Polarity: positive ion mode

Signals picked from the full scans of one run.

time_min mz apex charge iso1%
4.02 207.134 2.3e2 - -
4.16 1343.337 1.6e3 1 67
4.25 595.152 2.3e3 1 33
4.26 433.103 4.3e2 1 27
4.28 340.151 4.0e2 1 19
4.28 231.044 2.0e2 1 14
4.28 698.158 2.0e2 - -
4.28 127.037 1.9e2 1 9
4.28 699.165 1.9e2 1 34
4.34 236.178 2.6e2 - -
4.36 575.169 2.2e2 1 31
4.46 240.064 2.2e2 - -
4.46 402.114 2.0e2 1 23
4.46 118.030 2.0e2 - -
4.46 399.113 4.1e2 - -
4.46 160.072 3.7e2 1 13
4.46 237.065 3.6e2 1 15
4.46 799.326 2.3e2 1 38
4.56 207.133 2.1e2 1 18
4.60 579.160 1.5e3 1 33
4.60 433.103 9.2e2 1 21
4.68 219.097 1.6e2 - -
4.87 512.195 2.2e2 1 35
4.87 527.168 1.9e2 - -
4.89 340.070 9.0e2 - -
4.89 1045.192 5.9e2 1 54
4.89 703.138 3.1e2 1 39
4.89 1385.271 2.6e2 1 61
4.89 700.142 1.7e2 - -
4.90 647.113 2.3e3 1 34
4.90 1075.152 1.2e3 1 52
4.90 1415.227 8.4e2 1 67
4.90 208.068 7.2e2 1 19
4.90 323.069 6.7e2 1 21
4.90 698.182 6.7e2 1 35
4.90 341.079 6.5e2 1 20
4.90 207.407 6.4e2 - -
4.90 207.478 5.4e2 - -
4.90 175.035 4.0e2 - -
4.90 1074.148 3.4e2 - -
4.90 679.140 3.3e2 1 61
4.90 517.123 3.1e2 1 27
4.90 633.097 2.5e2 1 28
4.90 1038.254 1.7e2 1 51
4.90 207.045 1.9e3 - -
4.90 225.073 3.3e2 - -
4.90 325.050 2.8e2 1 23
4.90 527.093 2.1e2 1 35
4.90 383.104 1.7e2 - -
4.91 681.150 4.0e2 1 30
4.91 813.146 1.7e2 1 42
4.92 436.172 3.3e2 1 24
4.92 239.088 2.2e2 1 16
4.97 207.050 1.5e3 - -
4.97 735.075 9.2e2 1 38
4.97 358.104 8.6e2 1 21
4.97 734.070 4.3e2 - -
4.97 705.116 4.2e2 1 32
4.97 379.037 1.8e2 - -
4.97 363.062 1.7e2 - -
4.98 394.998 2.8e2 1 31
4.98 436.021 1.9e2 - -
4.98 207.413 1.7e2 - -
4.98 339.063 1.7e2 - -
4.99 435.016 3.2e2 - -
4.99 395.002 2.6e2 - -
5.42 575.165 1.7e3 1 32
5.42 1202.380 3.0e2 1 61
5.42 592.169 1.9e2 1 55
5.73 369.110 4.0e2 - -
5.91 236.108 5.1e2 1 15
5.91 398.157 2.9e2 - -
5.91 451.070 2.2e2 1 30
6.35 543.197 2.4e2 - -
7.63 158.959 2.5e2 - -
8.91 387.167 1.9e3 - -
8.91 388.176 6.0e2 - -
8.91 404.198 4.3e2 1 25
8.91 790.369 2.7e2 1 48
8.91 105.068 2.6e2 1 12
8.91 474.239 2.1e2 - -
8.91 121.063 2.0e2 - -
8.91 267.116 1.8e2 - -
8.93 418.214 2.7e2 - -
13.90 149.951 1.7e2 - -
14.98 283.278 2.2e2 - -
14.99 282.271 8.0e2 - -
15.19 111.014 9.4e2 - -
15.25 480.442 1.7e2 - -
15.27 112.014 5.2e2 - -
15.28 139.986 2.9e2 - -
15.29 184.983 2.5e2 - -
15.29 508.478 1.7e2 - -
15.31 100.507 2.9e2 - -
15.31 482.455 1.9e2 - -
15.33 111.520 1.9e2 - -
15.35 482.442 2.4e2 - -
15.36 510.489 1.7e2 - -
15.39 496.470 2.0e2 - -
15.49 528.414 1.7e2 - -
15.50 496.474 2.3e2 - -
15.53 524.507 1.8e2 - -
15.53 454.395 1.7e2 - -
15.54 506.460 1.8e2 - -
15.56 494.459 2.0e2 - -
15.58 482.451 2.2e2 1 51
15.61 520.473 2.1e2 - -
15.64 562.523 1.8e2 - -
15.67 508.470 2.4e2 - -
15.68 614.491 1.7e2 - -
15.69 522.491 2.6e2 - -
15.70 523.488 1.7e2 - -
15.76 532.474 1.7e2 - -
15.78 534.488 2.5e2 - -
15.78 549.501 1.7e2 - -
15.80 548.504 2.4e2 - -
15.81 524.503 2.6e2 - -
15.81 506.455 1.7e2 - -
15.81 454.386 1.7e2 - -
15.82 522.486 2.4e2 - -
15.82 440.358 2.1e2 - -
15.82 526.522 1.9e2 - -
15.83 563.510 1.8e2 - -
15.83 535.487 1.7e2 - -
15.84 540.535 1.6e2 - -
15.85 572.468 2.3e2 - -
15.85 531.448 1.6e2 - -
15.86 510.487 2.5e2 - -
15.86 562.520 2.3e2 - -
15.86 529.426 1.9e2 - -
15.86 574.514 1.7e2 - -
15.87 588.532 1.7e2 - -
15.88 614.494 2.1e2 - -
15.89 560.502 1.8e2 - -
15.90 496.469 2.2e2 - -
15.91 536.504 2.9e2 - -
15.91 520.467 2.0e2 - -
15.91 546.487 1.9e2 - -
15.91 540.538 1.7e2 1 41
15.91 537.504 1.7e2 - -
15.92 489.392 1.7e2 - -
15.93 482.427 2.5e2 - -
15.93 523.478 2.0e2 - -
15.93 517.432 1.7e2 - -
15.94 552.534 2.7e2 - -
15.94 550.520 2.6e2 - -
15.95 445.326 1.6e2 - -
15.96 560.505 1.6e2 - -
15.97 564.535 2.5e2 - -
15.97 614.492 2.2e2 - -
15.97 562.516 2.1e2 - -
15.97 551.517 1.8e2 - -
15.97 535.476 1.8e2 - -
15.97 547.480 1.7e2 - -
15.98 538.519 2.6e2 1 51
15.98 525.501 1.7e2 - -
15.98 454.376 1.7e2 - -
15.99 554.551 2.0e2 - -
16.01 532.460 1.7e2 - -
16.02 284.289 2.9e2 - -
16.03 521.468 1.9e2 - -
16.04 468.401 1.8e2 - -
16.05 551.510 1.8e2 - -
16.05 549.499 1.7e2 - -
16.05 546.479 1.7e2 - -
16.05 489.403 1.7e2 - -
16.05 509.464 1.7e2 - -
16.06 310.302 6.8e2 - -
16.06 454.383 2.0e2 - -
16.06 535.482 1.8e2 - -
16.06 496.468 1.8e2 - -
16.07 531.414 3.5e2 - -
16.08 576.533 2.3e2 - -
16.08 311.310 1.9e2 - -
16.08 537.495 1.8e2 - -
16.10 521.468 1.8e2 - -
16.10 526.423 1.8e2 - -
16.10 547.474 1.8e2 - -
16.10 519.451 1.7e2 - -
16.12 566.549 2.2e2 1 48
16.12 532.440 2.2e2 - -
16.12 468.405 2.0e2 - -
16.13 523.480 1.8e2 - -
16.14 590.548 2.1e2 - -
16.14 477.402 1.9e2 - -
16.14 479.414 1.7e2 - -
16.15 564.533 2.4e2 - -
16.15 521.461 1.8e2 - -
16.15 493.435 1.7e2 - -
16.16 572.458 2.3e2 - -
16.16 592.561 1.9e2 - -
16.16 600.505 1.8e2 - -
16.16 475.386 1.7e2 - -
16.17 505.435 1.9e2 - -
16.17 465.398 1.8e2 - -
16.17 489.398 1.6e2 - -
16.18 538.515 2.4e2 - -
16.18 468.399 1.7e2 - -
16.20 496.465 1.6e2 - -
16.21 535.479 1.7e2 - -
16.22 465.398 1.8e2 - -
16.24 336.318 1.8e2 1 26
16.26 423.349 1.7e2 - -
16.27 578.542 2.1e2 - -
16.27 487.383 1.7e2 - -
16.29 628.187 2.6e2 1 65
16.29 547.470 1.8e2 - -
16.30 535.472 1.8e2 - -
16.30 517.430 1.7e2 - -
16.31 524.495 2.0e2 - -
16.32 531.436 2.1e2 - -
16.32 580.562 1.9e2 - -
16.32 491.408 1.8e2 - -
16.33 604.560 1.7e2 - -
16.34 614.498 2.2e2 - -
16.34 571.465 1.6e2 - -
16.35 562.509 1.9e2 - -
16.35 440.356 2.5e2 - -
16.35 572.455 2.2e2 - -
16.35 523.471 1.8e2 - -
16.36 479.416 1.9e2 - -
16.36 575.483 1.8e2 - -
16.37 507.451 1.8e2 - -
16.37 547.474 1.7e2 - -
16.38 543.439 1.7e2 - -
16.39 552.533 2.1e2 - -
16.39 573.466 2.0e2 - -
16.39 600.496 1.9e2 - -
16.39 455.390 1.7e2 - -
16.40 614.489 2.1e2 - -
16.40 535.480 1.6e2 - -
16.40 463.387 1.6e2 - -
16.41 493.438 1.7e2 - -
16.41 455.387 1.7e2 - -
16.42 876.651 1.7e2 - -
16.44 590.548 1.8e2 - -
16.45 573.445 2.3e2 - -
16.46 529.423 2.0e2 - -
16.46 557.457 1.6e2 - -
16.47 832.626 2.5e2 1 55
16.47 503.416 1.8e2 - -
16.47 468.400 1.8e2 - -
16.47 562.510 1.6e2 - -
16.48 537.489 1.7e2 - -
16.48 491.415 1.7e2 - -
16.48 543.444 1.6e2 - -
16.49 606.561 1.7e2 - -
16.50 576.527 1.6e2 - -
16.51 605.526 1.7e2 - -
16.51 618.574 1.7e2 - -
16.51 601.498 1.6e2 - -
16.51 788.599 3.1e2 1 51
16.51 538.520 1.7e2 - -
16.53 744.575 3.5e2 1 57
16.54 379.297 1.7e2 - -
16.55 545.456 1.8e2 - -
16.55 589.490 1.7e2 - -
16.55 519.444 1.6e2 - -
16.56 700.552 4.4e2 1 49
16.56 566.540 2.0e2 - -
16.57 658.512 1.9e2 - -
16.57 593.524 1.8e2 - -
16.57 101.068 4.3e2 - -
16.57 592.562 1.9e2 - -
16.57 566.547 1.9e2 - -
16.57 604.546 1.7e2 - -
16.57 562.514 1.6e2 - -
16.59 656.526 4.4e2 1 49
16.61 612.502 4.1e2 - -
16.61 549.483 1.7e2 - -
16.61 615.497 1.7e2 - -
16.62 617.469 1.8e2 - -
16.63 613.503 2.2e2 - -
16.64 568.474 3.6e2 1 58
16.64 573.457 2.3e2 - -
16.65 614.489 2.2e2 - -
16.65 590.537 1.9e2 - -
16.66 591.512 1.8e2 - -
16.66 565.499 1.7e2 - -
16.67 538.489 2.3e2 - -
16.68 480.418 2.4e2 - -
16.68 525.459 2.3e2 - -
16.68 485.377 2.2e2 1 47
16.68 441.355 2.1e2 1 29
16.68 580.553 2.0e2 - -
16.68 524.463 3.4e2 - -
16.68 529.420 2.5e2 1 52
16.68 656.538 1.8e2 - -
16.70 149.020 4.8e2 1 12
16.70 803.536 2.9e2 1 57
16.70 279.153 2.4e2 - -
16.71 391.273 1.7e3 - -
16.71 413.260 6.1e2 1 28
16.71 392.281 5.7e2 - -
16.72 447.336 1.9e2 - -
16.72 481.424 1.7e2 - -
16.73 393.298 3.0e2 - -
16.73 606.572 1.7e2 - -
16.73 371.305 2.8e2 - -
16.73 489.385 1.8e2 - -
16.75 524.473 2.2e2 - -
16.76 467.408 1.6e2 - -
16.77 572.458 2.1e2 - -
16.78 620.575 1.8e2 - -
16.78 547.468 1.8e2 - -
16.78 615.503 1.7e2 - -
16.78 589.495 1.6e2 - -
16.79 604.559 1.8e2 - -
16.79 624.193 2.1e2 - -
16.79 545.458 1.8e2 - -
16.80 610.175 1.3e3 1 60
16.82 538.512 1.8e2 - -
16.82 594.575 1.6e2 - -
16.83 604.549 2.0e2 - -
16.84 616.515 2.3e2 - -
16.84 477.400 1.7e2 - -
16.84 621.557 1.6e2 - -
16.87 515.418 1.6e2 - -
16.88 590.527 1.9e2 - -
16.88 557.450 1.9e2 - -
16.88 537.476 1.8e2 - -
16.88 569.470 1.7e2 - -
16.88 447.347 1.7e2 - -
16.89 566.539 2.1e2 - -
16.89 606.569 1.9e2 - -
16.90 579.511 1.9e2 - -
16.91 592.550 2.2e2 - -
16.91 573.466 2.0e2 - -
16.91 620.580 1.7e2 - -
16.91 602.530 1.6e2 - -
16.92 600.492 1.9e2 - -
16.92 612.526 1.8e2 - -
16.93 571.463 2.1e2 - -
16.93 519.448 1.7e2 - -
16.93 603.507 1.6e2 - -
16.94 551.484 1.9e2 - -
16.94 538.513 1.8e2 - -
16.94 549.482 1.8e2 - -
16.94 634.587 1.7e2 - -
16.95 566.542 1.8e2 - -
16.95 510.474 1.6e2 - -
16.95 482.413 2.1e2 - -
16.95 465.395 1.7e2 - -
16.95 584.494 1.6e2 - -
16.96 536.156 1.0e3 1 56
16.96 658.520 2.2e2 - -
16.96 632.570 1.8e2 - -
16.96 659.532 1.6e2 - -
16.99 550.508 2.0e2 - -
17.00 592.557 1.9e2 - -
17.00 505.431 1.9e2 - -
17.00 537.493 1.6e2 - -
17.00 454.372 1.6e2 - -
17.03 702.206 2.7e2 1 65
17.03 633.553 1.6e2 - -
17.04 566.532 2.5e2 - -
17.04 578.546 2.3e2 - -
17.04 571.470 2.1e2 - -
17.04 597.499 1.7e2 - -
17.05 440.356 2.7e2 - -
17.05 524.491 2.1e2 - -
17.05 662.607 1.9e2 1 47
17.05 574.497 1.9e2 - -
17.05 605.524 1.9e2 - -
17.05 485.381 1.8e2 - -
17.05 546.472 1.8e2 - -
17.05 475.391 1.8e2 - -
17.06 578.537 2.5e2 - -
17.06 561.480 2.0e2 - -
17.06 510.480 1.9e2 - -
17.06 468.397 1.9e2 - -
17.06 521.463 1.9e2 - -
17.06 543.443 1.8e2 - -
17.06 647.555 1.7e2 - -
17.06 338.318 2.3e3 - -
17.06 339.337 1.1e3 - -
17.06 675.665 4.7e2 - -
17.06 606.567 2.4e2 - -
17.06 594.573 2.2e2 - -
17.06 552.520 2.2e2 - -
17.06 548.491 2.1e2 - -
17.06 630.540 2.0e2 - -
17.06 465.399 1.9e2 - -
17.06 587.489 1.8e2 - -
17.06 228.191 1.7e2 - -
17.07 614.486 2.3e2 - -
17.07 634.584 2.0e2 - -
17.07 644.545 1.9e2 - -
17.07 340.348 1.9e2 - -
17.07 656.549 1.9e2 - -
17.07 542.426 1.7e2 - -
17.07 637.556 1.7e2 - -
17.08 482.410 2.4e2 - -
17.08 496.447 2.0e2 - -
17.08 584.486 1.8e2 - -
17.08 556.444 1.8e2 - -
17.08 515.414 1.7e2 - -
17.08 527.423 1.7e2 - -
17.08 599.498 1.7e2 - -
17.09 528.410 2.9e2 - -
